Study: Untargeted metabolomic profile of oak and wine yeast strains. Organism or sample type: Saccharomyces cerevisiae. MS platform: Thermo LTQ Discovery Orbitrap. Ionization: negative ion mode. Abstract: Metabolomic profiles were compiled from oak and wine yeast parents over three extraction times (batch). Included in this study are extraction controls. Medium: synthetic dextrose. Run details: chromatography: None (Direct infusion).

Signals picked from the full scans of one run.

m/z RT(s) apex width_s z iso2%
656.545 2 1.7e5 2 - -
163.997 2 6.3e4 4 - -
656.515 3 2.9e5 4 - -
656.666 3 1.1e5 3 - -
656.004 4 4.5e5 2 - -
96.960 4 2.0e6 1 - -
164.031 4 8.3e4 4 - -
679.564 4 4.5e4 3 - -
259.022 5 1.5e5 13 - -
72.878 5 4.5e4 10 - -
216.897 5 4.2e4 3 - -
656.527 5 4.5e5 3 - -
656.440 5 3.8e5 3 - -
656.488 5 3.3e5 2 - -
656.575 5 2.2e5 6 - -
338.989 5 1.2e5 3 - -
72.947 5 6.3e4 3 - -
272.089 5 5.1e4 8 - -
81.646 5 3.5e4 6 - -
656.133 6 3.6e5 5 - -
163.908 6 3.0e4 5 - -
314.864 6 9.8e4 6 - -
164.148 6 4.2e4 4 - -
312.172 6 2.9e4 3 - -
297.153 7 8.7e4 10 - -
369.039 7 3.3e4 5 - -
656.416 7 2.7e5 4 - -
326.603 7 1.8e5 2 - -
163.980 7 9.4e4 3 - -
314.877 7 4.5e4 5 - -
196.456 7 4.2e4 4 - -
96.960 8 1.3e7 4 - -
325.184 8 1.0e5 11 - -
87.009 8 8.8e4 5 - -
199.170 8 7.7e4 8 - -
292.895 8 6.6e4 5 - -
180.060 8 5.0e4 14 - -
72.865 8 4.9e4 3 - -
116.072 8 4.3e4 9 - -
699.712 8 3.1e4 5 - -
194.928 8 3.6e6 7 - -
227.202 8 1.3e6 7 1 -
79.958 8 1.3e6 7 - -
98.956 8 6.2e5 8 - -
216.909 8 5.2e5 8 - -
89.025 8 4.8e5 4 - -
330.851 8 3.7e5 5 - -
196.923 8 2.9e5 6 - -
171.139 8 2.2e5 7 - -
131.083 8 2.1e5 17 - -
281.248 8 1.8e5 9 - -
253.217 8 1.7e5 7 - -
91.040 8 1.7e5 7 - -
271.228 8 1.2e5 9 1 -
164.068 8 1.2e5 17 - -
466.774 8 1.1e5 5 - -
98.965 8 1.1e5 7 - -
326.591 8 1.1e5 3 - -
102.056 8 1.0e5 11 - -
428.818 8 5.1e4 5 - -
785.819 8 4.9e4 5 - -
81.953 8 4.5e4 8 - -
118.051 8 3.4e4 2 - -
655.846 9 2.6e5 3 1 -
655.818 9 1.9e5 4 - -
119.035 9 1.8e5 12 - -
655.781 9 1.6e5 2 - -
164.004 9 1.2e5 3 - -
265.148 9 9.5e4 9 - -
163.947 9 6.1e4 2 - -
679.547 9 5.5e4 11 - -
163.971 9 4.9e4 5 - -
195.927 9 4.8e4 4 - -
163.937 9 4.6e4 9 - -
368.807 9 4.9e5 8 - -
655.910 9 3.1e5 5 - -
655.683 9 1.8e5 4 3 -
163.999 9 7.5e4 7 - -
488.755 9 6.3e4 7 - -
163.960 9 6.2e4 5 - -
332.847 9 5.6e4 5 - -
339.200 9 4.2e4 10 - -
232.883 10 3.2e6 8 - -
656.392 10 3.9e5 1 - -
656.432 10 3.2e5 4 - -
352.833 10 1.7e5 7 - -
311.169 10 1.6e5 10 - -
234.878 10 1.6e5 7 - -
299.259 10 1.3e5 8 - -
504.729 10 1.3e5 6 - -
234.883 10 1.1e5 11 - -
164.103 10 1.1e5 4 - -
164.057 10 1.1e5 6 - -
370.804 10 1.0e5 7 - -
196.932 10 5.6e4 7 - -
130.088 10 4.9e4 6 - -
215.033 10 4.5e4 8 - -
297.244 10 3.6e4 7 - -
233.883 10 3.3e4 7 - -
149.046 10 3.2e4 3 - -
96.960 10 1.4e7 3 - -
172.142 10 3.2e4 2 - -
656.528 11 3.1e5 5 - -
656.621 11 2.6e5 5 - -
656.716 11 1.9e5 4 - -
97.960 11 8.2e4 8 - -
656.891 11 5.7e4 3 - -
164.163 11 4.9e4 4 - -
72.957 11 4.4e4 3 - -
72.965 11 4.1e4 9 - -
495.042 11 1.9e5 11 - -
450.902 11 1.7e5 7 - -
163.995 11 9.3e4 8 - -
281.969 11 3.2e4 6 - -
96.961 12 1.1e7 3 - -
194.937 12 7.1e5 8 - -
656.044 12 4.1e5 4 - -
655.842 12 3.7e5 5 - -
232.893 12 3.4e5 8 - -
655.745 12 2.4e5 3 - -
326.559 12 2.0e5 4 - -
59.014 12 1.9e5 11 - -
270.839 12 1.6e5 9 - -
655.522 12 1.1e5 4 - -
164.017 12 7.1e4 7 - -
163.965 12 4.8e4 2 - -
72.868 12 4.6e4 7 - -
163.921 12 4.6e4 5 - -
656.816 12 4.4e4 2 - -
218.905 12 3.9e4 9 - -
72.876 12 3.2e4 7 - -
277.023 12 6.0e5 6 - -
656.166 12 2.8e5 5 - -
406.763 12 6.7e4 6 - -
164.150 12 6.4e4 5 - -
216.919 12 6.1e4 5 - -
310.012 12 5.0e4 12 - -
656.108 12 5.0e5 5 3 -
656.278 12 4.8e5 4 - -
280.985 12 6.0e4 9 - -
72.908 12 5.7e4 6 - -
434.929 12 5.0e4 8 - -
656.194 13 3.5e5 2 - -
134.916 13 2.1e5 13 - -
272.056 13 1.0e5 7 - -
254.958 13 9.6e4 11 - -
72.893 13 6.0e4 8 - -
72.900 13 3.5e4 3 - -
390.790 13 3.3e4 4 - -
146.065 13 2.9e4 6 - -
224.948 13 1.3e5 11 - -
364.066 13 3.0e4 4 - -
656.060 14 3.2e5 4 - -
314.979 14 2.3e5 12 - -
164.072 14 8.4e4 12 - -
72.936 14 6.4e4 5 - -
229.012 14 4.5e4 4 - -
97.030 14 4.3e4 4 - -
278.027 14 4.1e4 3 - -
452.899 14 3.7e4 3 - -
81.642 14 2.6e4 5 - -
491.952 14 2.5e4 2 - -
78.959 14 1.6e5 12 - -
306.077 14 1.2e5 12 - -
168.991 14 1.2e5 9 - -
164.080 14 1.0e5 4 - -
326.614 14 5.1e4 6 - -
308.199 14 3.4e4 5 - -
277.033 15 4.6e5 6 - -
146.046 15 4.1e5 12 - -
656.633 15 3.2e5 6 - -
359.119 15 2.8e5 7 - -
656.506 15 2.7e5 6 - -
174.089 15 2.3e5 9 - -
156.991 15 1.4e5 7 - -
206.937 15 1.2e5 10 - -
164.158 15 9.8e4 5 - -
194.947 15 9.7e4 9 - -
217.012 15 9.3e4 3 - -
352.936 15 8.9e4 7 - -
184.002 15 8.7e4 9 - -
72.960 15 7.4e4 6 - -
72.951 15 6.1e4 5 - -
657.208 15 5.7e4 4 - -
115.040 15 5.7e4 3 - -
183.018 15 5.6e4 6 - -
72.955 15 5.6e4 9 - -
397.075 15 5.2e4 9 - -
280.995 15 5.1e4 8 - -
164.181 15 4.2e4 8 - -
532.997 15 3.6e4 5 - -
254.866 15 3.5e4 3 - -
179.056 15 6.3e5 14 - -
145.062 15 4.9e5 15 - -
656.093 15 4.3e5 7 - -
71.014 15 2.3e5 15 - -
325.125 15 1.5e5 6 - -
132.030 15 8.7e4 6 - -
270.849 15 6.3e4 9 - -
308.795 15 6.0e4 6 - -
354.152 15 5.8e4 5 - -
232.902 15 5.7e4 10 - -
319.925 15 4.4e4 7 - -
656.248 16 4.1e5 7 3 -
656.332 16 3.9e5 1 3 -
656.474 16 3.4e5 5 - -
656.206 16 3.1e5 5 3 -
143.035 16 1.4e5 17 - -
164.123 16 6.5e4 18 - -
131.035 16 5.1e4 13 - -
326.535 16 4.1e4 3 - -
376.945 16 3.5e4 11 - -
72.970 16 3.2e4 3 - -
126.981 16 2.8e4 4 - -
326.635 16 2.7e4 5 - -
656.361 16 3.0e5 4 - -
656.723 16 1.9e5 4 - -
656.806 16 1.2e5 2 - -
158.970 16 8.7e4 10 - -
72.979 16 3.4e4 7 - -
164.186 16 3.1e4 3 - -
656.516 17 3.6e5 5 - -
72.953 17 7.7e4 3 - -
164.147 17 6.6e4 3 - -
164.167 17 6.2e4 4 - -
127.052 17 4.7e4 13 - -
72.964 17 4.3e4 3 - -
72.975 17 3.9e4 3 - -
367.105 17 4.2e5 8 1 -
326.578 17 2.0e5 6 - -
164.108 17 1.0e5 15 - -
164.115 17 5.8e4 4 - -
326.548 17 5.4e4 5 - -
139.017 17 4.6e4 13 - -
656.102 18 5.2e5 3 3 -
261.002 18 5.5e4 4 - -
170.970 18 3.0e4 5 - -
656.293 18 2.6e5 7 - -
232.929 18 5.1e4 10 - -
326.594 19 1.5e5 2 - -
655.823 19 1.0e5 3 - -
72.898 19 8.0e4 3 - -
72.893 19 7.3e4 3 - -
699.703 19 4.1e4 9 - -
187.042 19 3.9e4 6 - -
334.925 19 3.0e4 8 - -
655.915 19 1.7e5 2 - -
307.084 19 4.1e4 8 - -
254.967 19 3.8e4 9 - -
134.926 19 3.6e4 8 - -
137.028 19 3.0e4 3 - -
656.089 20 4.7e5 4 - -
655.750 20 1.2e5 3 - -
655.607 20 1.2e5 6 - -
164.025 20 1.1e5 4 - -
366.109 20 9.4e4 8 - -
655.672 20 8.4e4 4 - -
72.905 20 6.7e4 3 - -
83.014 20 5.0e4 23 - -
145.098 20 4.4e4 9 - -
656.165 20 3.5e5 3 - -
655.865 20 1.7e5 6 - -
164.043 20 8.7e4 11 - -
190.882 20 4.6e4 12 - -
485.904 20 4.4e4 5 - -
81.647 20 2.2e4 3 - -
656.617 21 2.1e5 3 - -
196.962 21 8.4e4 9 - -
72.946 21 5.0e4 15 - -
72.967 21 4.2e4 13 - -
655.935 21 2.2e5 3 - -
164.029 21 8.9e4 5 - -
164.062 21 8.8e4 12 - -
72.901 21 8.3e4 3 - -
159.007 22 1.7e5 12 - -
272.828 22 7.0e4 5 - -
164.053 22 6.7e4 10 - -
272.837 22 5.5e4 11 - -
292.827 22 4.3e4 9 - -
190.892 22 4.3e4 4 - -
198.905 22 1.7e5 9 - -
115.017 22 1.5e5 9 - -
164.138 22 1.1e5 4 - -
164.133 22 9.6e4 10 - -
336.817 22 9.3e4 8 - -
116.960 22 8.3e4 9 - -
72.948 22 8.0e4 6 - -
160.949 22 7.9e4 9 - -
72.932 22 7.6e4 9 - -
154.916 22 6.4e4 9 - -
679.541 22 6.1e4 7 - -
72.956 22 5.2e4 11 - -
164.170 22 3.0e4 3 - -
656.207 23 3.5e5 5 - -
326.565 23 1.5e5 4 - -
164.114 23 7.7e4 4 - -
164.071 23 7.7e4 10 - -
164.005 23 7.0e4 14 - -
173.104 23 3.6e4 11 - -
656.220 23 4.1e5 10 - -
236.861 23 3.1e5 11 - -
157.064 23 1.9e5 15 - -
655.884 23 1.6e5 4 - -
238.859 23 7.9e4 9 - -
73.030 23 5.6e4 13 - -
656.122 24 4.2e5 3 - -
655.839 24 1.7e5 7 - -
164.020 24 9.0e4 5 - -
72.894 24 7.7e4 8 - -
72.885 24 4.1e4 5 - -
656.004 24 3.3e5 10 3 -
656.605 24 2.2e5 2 - -
326.580 24 1.9e5 8 - -
656.566 24 1.9e5 3 - -
220.887 24 1.4e5 10 - -
164.118 24 8.3e4 5 - -
164.084 24 8.2e4 23 - -
656.924 24 6.3e4 5 - -
656.185 25 4.7e5 5 - -
656.661 25 1.2e5 2 - -
655.707 25 6.6e4 9 - -
656.010 25 2.8e5 7 3 -
655.814 25 2.5e5 5 - -
326.588 25 1.2e5 3 - -
164.049 25 9.2e4 20 - -
163.965 25 7.6e4 6 - -
72.879 25 6.7e4 5 - -
699.679 25 4.1e4 8 - -
321.194 25 3.1e4 6 - -
81.644 25 3.1e4 4 - -
656.303 26 3.6e5 5 - -
164.008 26 6.8e4 10 - -
195.689 26 6.0e4 7 - -
163.948 26 4.7e4 3 - -
137.028 26 3.3e4 4 - -
72.867 26 3.2e4 9 - -
656.042 26 4.7e5 2 - -
656.106 26 3.5e5 4 - -
326.574 26 2.0e5 16 - -
163.990 26 1.2e5 5 - -
72.883 26 6.9e4 6 - -
655.500 26 6.8e4 3 - -
72.876 26 5.7e4 5 - -
180.989 26 5.1e4 15 - -
72.862 26 4.2e4 9 - -
93.035 26 3.3e4 8 - -
655.758 26 1.2e5 3 - -
72.896 26 7.7e4 7 - -
656.414 27 4.2e5 2 - -
195.686 27 6.0e4 23 - -
656.754 27 1.7e5 4 - -
656.802 27 1.4e5 1 - -
164.093 27 8.8e4 6 - -
656.779 27 7.9e4 4 - -
164.058 27 7.9e4 21 - -
72.937 27 6.4e4 6 - -
657.045 27 5.6e4 5 - -
72.958 27 5.6e4 2 - -
72.962 27 4.6e4 2 - -
216.124 27 3.5e4 13 - -
656.492 28 4.6e5 3 - -
656.364 28 4.4e5 6 - -
656.715 28 2.4e5 7 - -
164.144 28 1.0e5 3 - -
164.149 28 7.4e4 2 - -
203.092 28 3.6e4 6 - -
164.138 28 5.9e4 10 - -
326.561 29 2.2e5 3 - -
164.109 29 8.2e4 4 - -
164.201 29 3.3e4 3 - -
72.991 29 3.1e4 5 - -
164.166 29 9.3e4 4 - -
72.969 29 6.8e4 3 - -
72.966 29 4.1e4 6 - -
72.983 29 3.1e4 4 - -
72.975 29 2.8e4 6 - -
656.092 30 3.5e5 3 - -
164.013 30 7.1e4 4 - -
72.960 30 6.4e4 3 - -
679.545 30 6.0e4 5 - -
72.956 30 4.7e4 3 - -
72.958 30 4.0e4 5 - -
337.205 30 3.9e4 16 - -
321.193 30 2.5e4 3 - -
656.657 30 3.9e5 1 - -
656.291 30 2.4e5 4 - -
164.151 30 5.5e4 5 - -
182.931 30 5.2e4 6 - -
419.515 30 4.1e4 4 - -
655.726 31 1.4e5 2 - -
72.883 31 5.8e4 7 - -
163.967 31 5.8e4 3 - -
72.869 31 5.6e4 3 - -
72.875 31 5.4e4 4 - -
72.871 31 3.8e4 7 - -
198.987 31 3.4e4 6 - -
72.863 31 2.9e4 5 - -
655.908 31 3.0e5 2 - -
164.022 31 1.0e5 13 - -
72.899 31 7.9e4 3 - -
